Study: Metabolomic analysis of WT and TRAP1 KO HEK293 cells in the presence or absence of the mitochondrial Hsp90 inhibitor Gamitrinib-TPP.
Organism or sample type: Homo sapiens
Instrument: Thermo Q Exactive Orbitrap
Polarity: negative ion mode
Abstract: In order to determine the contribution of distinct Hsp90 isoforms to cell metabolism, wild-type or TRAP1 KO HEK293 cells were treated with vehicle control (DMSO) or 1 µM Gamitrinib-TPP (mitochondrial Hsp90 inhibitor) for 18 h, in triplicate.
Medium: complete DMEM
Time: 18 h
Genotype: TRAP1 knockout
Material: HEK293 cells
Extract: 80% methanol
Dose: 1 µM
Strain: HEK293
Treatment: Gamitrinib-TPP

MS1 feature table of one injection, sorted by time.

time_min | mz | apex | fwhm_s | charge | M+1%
3.23 | 103.977 | 4.1e4 | 11 | - | -
3.23 | 112.994 | 3.9e4 | 17 | - | -
3.23 | 234.981 | 2.6e4 | 20 | - | -
3.25 | 163.040 | 7.1e4 | 37 | - | -
3.25 | 182.046 | 4.6e4 | 33 | - | -
3.25 | 112.996 | 2.6e4 | 11 | - | -
3.27 | 112.982 | 2.0e5 | 5 | - | -
3.27 | 112.995 | 3.9e4 | 12 | - | -
3.29 | 112.954 | 9.4e4 | 18 | - | -
3.31 | 356.104 | 4.9e4 | 33 | - | -
3.31 | 165.056 | 2.8e4 | 44 | - | -
3.34 | 127.999 | 3.0e4 | 16 | - | -
3.34 | 165.979 | 3.0e4 | 16 | - | -
3.36 | 112.955 | 5.1e4 | 12 | - | -
3.36 | 129.061 | 3.3e4 | 39 | - | -
3.36 | 124.015 | 3.2e4 | 228 | - | -
3.36 | 133.041 | 2.8e4 | 210 | - | -
3.38 | 130.041 | 2.7e4 | 11 | - | -
3.40 | 149.061 | 4.7e4 | 32 | - | -
3.42 | 155.010 | 3.3e4 | 48 | - | -
3.42 | 187.015 | 3.1e4 | 40 | - | -
3.47 | 211.059 | 1.1e5 | 40 | - | -
3.51 | 129.051 | 3.4e4 | 17 | - | -
3.56 | 147.031 | 3.6e4 | 31 | - | -
3.56 | 130.041 | 2.6e4 | 27 | - | -
3.58 | 91.030 | 9.4e4 | 48 | - | -
3.67 | 149.061 | 3.7e4 | 5 | - | -
3.74 | 129.019 | 1.3e5 | 264 | - | -
3.76 | 317.099 | 4.2e4 | 29 | - | -
3.76 | 162.042 | 2.9e4 | 228 | - | -
3.76 | 128.040 | 2.6e4 | 140 | - | -
3.78 | 293.055 | 3.0e4 | 21 | - | -
3.80 | 155.010 | 2.5e4 | 11 | - | -
3.85 | 119.947 | 1.4e5 | 218 | - | -
3.85 | 149.061 | 4.0e4 | 13 | - | -
3.96 | 125.036 | 2.1e5 | 31 | - | -
3.96 | 133.052 | 6.8e4 | 80 | - | -
3.96 | 143.036 | 4.8e4 | 8 | - | -
3.96 | 130.041 | 3.6e4 | 30 | - | -
3.96 | 160.027 | 3.0e4 | 21 | - | -
3.96 | 128.026 | 2.9e4 | 92 | - | -
3.96 | 144.020 | 2.8e4 | 19 | - | -
3.96 | 145.015 | 2.7e4 | 49 | - | -
3.96 | 165.041 | 2.5e4 | 12 | - | -
3.96 | 132.020 | 2.4e4 | 226 | - | -
3.96 | 123.031 | 2.4e4 | 39 | - | -
4.00 | 165.078 | 1.4e5 | 26 | - | -
4.00 | 104.021 | 6.9e4 | 177 | - | -
4.00 | 128.032 | 2.4e4 | 70 | - | -
4.07 | 149.061 | 3.5e4 | 12 | - | -
4.12 | 141.013 | 4.4e4 | 15 | - | -
4.18 | 155.010 | 2.7e4 | 19 | - | -
4.23 | 135.045 | 1.3e5 | 68 | 1 | 12
4.25 | 149.061 | 2.7e4 | 12 | - | -
4.27 | 168.836 | 3.0e4 | 197 | - | -
4.29 | 150.056 | 7.9e4 | 9 | - | -
4.29 | 202.109 | 5.7e4 | 35 | - | -
4.29 | 236.093 | 2.5e4 | 39 | - | -
4.32 | 141.025 | 3.7e4 | 29 | - | -
4.32 | 147.012 | 3.1e4 | 23 | - | -
4.34 | 125.047 | 2.5e4 | 141 | - | -
4.36 | 91.030 | 9.7e4 | 29 | - | -
4.36 | 435.052 | 6.4e4 | 24 | - | -
4.36 | 136.052 | 5.7e4 | 234 | - | -
4.36 | 130.041 | 2.7e4 | 11 | - | -
4.36 | 164.984 | 2.7e4 | 160 | - | -
4.36 | 150.042 | 2.4e4 | 195 | - | -
4.36 | 137.011 | 2.4e4 | 120 | - | -
4.38 | 135.045 | 1.3e5 | 44 | - | -
4.38 | 165.056 | 8.4e4 | 27 | - | -
4.40 | 155.010 | 2.8e4 | 16 | - | -
4.43 | 204.043 | 9.4e4 | 23 | - | -
4.45 | 206.040 | 2.9e4 | 23 | - | -
4.47 | 150.056 | 1.1e5 | 12 | - | -
4.47 | 375.031 | 8.5e4 | 25 | 1 | 22
4.47 | 391.006 | 3.1e4 | 23 | - | -
4.47 | 411.008 | 3.1e4 | 24 | - | -
4.51 | 457.035 | 5.3e4 | 27 | - | -
4.51 | 138.056 | 3.2e4 | 43 | - | -
4.54 | 109.004 | 2.9e4 | 307 | - | -
4.56 | 371.060 | 7.5e4 | 28 | - | -
4.56 | 166.051 | 6.5e4 | 31 | - | -
4.56 | 130.041 | 2.8e4 | 11 | - | -
4.58 | 91.030 | 9.8e4 | 15 | - | -
4.58 | 155.010 | 2.6e4 | 12 | - | -
4.60 | 116.043 | 9.6e4 | 29 | - | -
4.65 | 197.043 | 4.8e4 | 23 | - | -
4.65 | 142.975 | 4.5e4 | 292 | - | -
4.72 | 155.010 | 2.5e4 | 8 | - | -
4.74 | 134.036 | 1.8e5 | 63 | - | -
4.74 | 136.015 | 1.7e5 | 80 | - | -
4.74 | 116.026 | 1.6e5 | 102 | - | -
4.74 | 120.020 | 1.5e5 | 269 | - | -
4.74 | 120.032 | 7.0e4 | 52 | - | -
4.74 | 135.043 | 7.0e4 | 29 | - | -
4.74 | 111.031 | 6.7e4 | 68 | - | -
4.74 | 147.031 | 4.8e4 | 35 | - | -
4.74 | 159.031 | 4.3e4 | 12 | - | -
4.74 | 136.027 | 4.1e4 | 13 | - | -
4.74 | 170.833 | 3.6e4 | 183 | - | -
